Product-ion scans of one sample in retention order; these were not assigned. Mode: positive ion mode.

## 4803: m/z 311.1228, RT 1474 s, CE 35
Vs over 70%: 293.222
W up to 10%: 184.955 235.001 263.090 266.845 302.276

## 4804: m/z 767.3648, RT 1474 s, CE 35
Vs over 70%: 452.284
S 30 to 70%: 567.349
M 10 to 30%: 749.466
W up to 10%: 417.302 435.409 549.305 550.290 713.476 731.597 732.381 750.527

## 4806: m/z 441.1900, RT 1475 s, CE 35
Vs over 70%: 244.103 276.149 422.441
S 30 to 70%: 341.291 380.295 423.385 432.010
M 10 to 30%: 283.270 284.219 293.205 313.353 335.052 342.410 359.188 387.090 405.296 424.338 429.084

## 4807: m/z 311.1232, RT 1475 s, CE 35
Vs over 70%: 293.115
W up to 10%: 185.026 266.805 301.237 301.997

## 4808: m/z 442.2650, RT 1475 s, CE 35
Vs over 70%: 244.091
M 10 to 30%: 245.151

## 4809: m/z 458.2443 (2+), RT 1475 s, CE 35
Vs over 70%: 344.372
M 10 to 30%: 335.526 449.653
W up to 10%: 175.164 326.780 336.380 345.394 357.230 401.838 411.286 418.976 428.384 542.238 670.403 741.536

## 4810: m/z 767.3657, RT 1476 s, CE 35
Vs over 70%: 452.382
S 30 to 70%: 567.335
M 10 to 30%: 749.566
W up to 10%: 395.310 417.195 435.450 531.712 549.433 550.379 701.970 713.378 731.443 732.425 737.420 750.546

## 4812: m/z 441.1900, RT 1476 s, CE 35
Vs over 70%: 276.071
M 10 to 30%: 422.331 423.380
W up to 10%: 186.058 283.856 341.194 358.975 366.689 380.355 412.122 424.291 431.655

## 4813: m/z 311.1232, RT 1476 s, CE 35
Vs over 70%: 293.156
W up to 10%: 184.950 266.846 272.196 301.128 301.881

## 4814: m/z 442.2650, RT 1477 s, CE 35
Vs over 70%: 244.136
M 10 to 30%: 245.109

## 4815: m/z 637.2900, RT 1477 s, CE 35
Vs over 70%: 619.396
S 30 to 70%: 620.249
M 10 to 30%: 425.370 491.321 601.379 602.460 618.363 628.424
W up to 10%: 341.227 376.222 490.384 504.100 523.482 578.695 583.439 593.077 603.385 626.133

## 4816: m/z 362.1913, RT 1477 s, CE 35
Vs over 70%: 243.051 344.213
S 30 to 70%: 244.153 345.215
W up to 10%: 214.993 216.168 354.277

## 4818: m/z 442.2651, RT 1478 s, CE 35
Vs over 70%: 244.127
M 10 to 30%: 245.198

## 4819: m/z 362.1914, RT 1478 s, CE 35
Vs over 70%: 243.063 344.194 345.234
S 30 to 70%: 244.134
W up to 10%: 215.142 216.049 249.009 287.203 326.215 327.309 353.736

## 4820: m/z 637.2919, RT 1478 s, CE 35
Vs over 70%: 619.347
S 30 to 70%: 620.391
M 10 to 30%: 362.145 490.173 491.295 601.367 602.361 618.343 627.969
W up to 10%: 244.192 375.274 376.284 425.348 522.802 575.500 585.196 603.400 606.594

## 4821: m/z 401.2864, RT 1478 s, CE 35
Vs over 70%: 175.050 366.354
S 30 to 70%: 384.284
M 10 to 30%: 199.034 227.150 269.040 344.377 383.246
W up to 10%: 158.034 241.242 252.183 253.153 270.247 271.255 279.176 288.299 391.983 393.142

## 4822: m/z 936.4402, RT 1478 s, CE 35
Vs over 70%: 918.473
M 10 to 30%: 460.255 478.248 570.342 571.382 588.293 606.346 919.431
W up to 10%: 373.231 432.174 442.351 459.558 553.363 807.537 817.549 874.611 900.617 901.579

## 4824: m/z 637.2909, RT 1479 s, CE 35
Vs over 70%: 619.338
S 30 to 70%: 620.349
M 10 to 30%: 358.146 362.313 376.272 425.370 491.286 571.607 602.445 603.276 618.328 627.893 628.838
W up to 10%: 341.164 375.223 490.187 501.046 565.224

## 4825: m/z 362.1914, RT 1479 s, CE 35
Vs over 70%: 243.028 344.178 345.210
S 30 to 70%: 244.081
W up to 10%: 215.210 216.157 287.314 326.112

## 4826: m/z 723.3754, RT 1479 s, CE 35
Vs over 70%: 362.205 705.437
S 30 to 70%: 361.217 447.310 704.369
M 10 to 30%: 243.021 344.163 448.399 508.389 594.217 604.179 607.481 686.219 706.585 713.747
W up to 10%: 571.435 576.288 714.646

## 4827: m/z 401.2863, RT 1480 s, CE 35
Vs over 70%: 175.115 366.311
S 30 to 70%: 384.394
M 10 to 30%: 227.068 269.126 344.258 365.336 383.200
W up to 10%: 158.135 199.157 241.082 252.190 271.310 279.255 280.261 288.288 391.766 392.832

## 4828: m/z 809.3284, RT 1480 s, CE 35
Vs over 70%: 791.307
S 30 to 70%: 545.203
M 10 to 30%: 373.209 644.330 662.247 773.417
W up to 10%: 380.139 398.278 430.348 509.323 527.308 609.206 626.288 627.300 645.286 646.384 774.335 792.456

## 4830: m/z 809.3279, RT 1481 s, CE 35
Vs over 70%: 791.411
S 30 to 70%: 545.288
M 10 to 30%: 373.181 380.210 644.324 662.237 773.421 790.589
W up to 10%: 398.190 430.277 527.245 544.612 626.330 627.325 646.399 755.409 774.311 792.501

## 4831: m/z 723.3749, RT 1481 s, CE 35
Vs over 70%: 362.165
S 30 to 70%: 361.161 705.411
M 10 to 30%: 243.050 344.347 447.325 704.509 713.708
W up to 10%: 326.226 343.703 571.346 577.290 594.358 648.780 669.359 687.350 691.889 706.359

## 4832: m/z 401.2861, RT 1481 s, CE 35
Vs over 70%: 175.129 366.344
S 30 to 70%: 384.275
M 10 to 30%: 227.026 269.086 344.324 365.332 383.220
W up to 10%: 158.131 199.158 203.106 241.060 271.212 288.174 335.252 335.921 391.984 393.027

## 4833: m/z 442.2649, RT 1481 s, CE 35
Vs over 70%: 244.148 245.137
S 30 to 70%: 274.090
M 10 to 30%: 426.289
W up to 10%: 219.106 230.226 246.225 345.350 369.232 425.364 427.204 434.528 435.460

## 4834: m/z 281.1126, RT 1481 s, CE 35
Vs over 70%: 120.024
M 10 to 30%: 263.130
W up to 10%: 133.913 264.085 272.153

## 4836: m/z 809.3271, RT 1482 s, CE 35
Vs over 70%: 791.407
S 30 to 70%: 545.192
M 10 to 30%: 373.228 527.159 644.392 662.434 773.300 790.595 792.377
W up to 10%: 380.223 430.265 509.293 609.421 626.280 627.209 643.745 661.483 774.420

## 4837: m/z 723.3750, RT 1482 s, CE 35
Vs over 70%: 362.296
S 30 to 70%: 361.313 705.320
M 10 to 30%: 243.046 344.185 447.298 704.392
W up to 10%: 518.479 571.389 590.659 655.525 663.010 669.467 670.203 686.684 687.470 706.591 713.681

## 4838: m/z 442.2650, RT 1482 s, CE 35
Vs over 70%: 244.156 245.129
S 30 to 70%: 274.190 426.239
M 10 to 30%: 246.227
W up to 10%: 219.086 227.098 230.217 256.066 369.209 425.459 427.186 435.299

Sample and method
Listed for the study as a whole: food metagenome, blank sample
Acquired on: LTQ-FT (Thermo Fisher Scientific)
This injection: food: Natto; organism: food metagenome
Project: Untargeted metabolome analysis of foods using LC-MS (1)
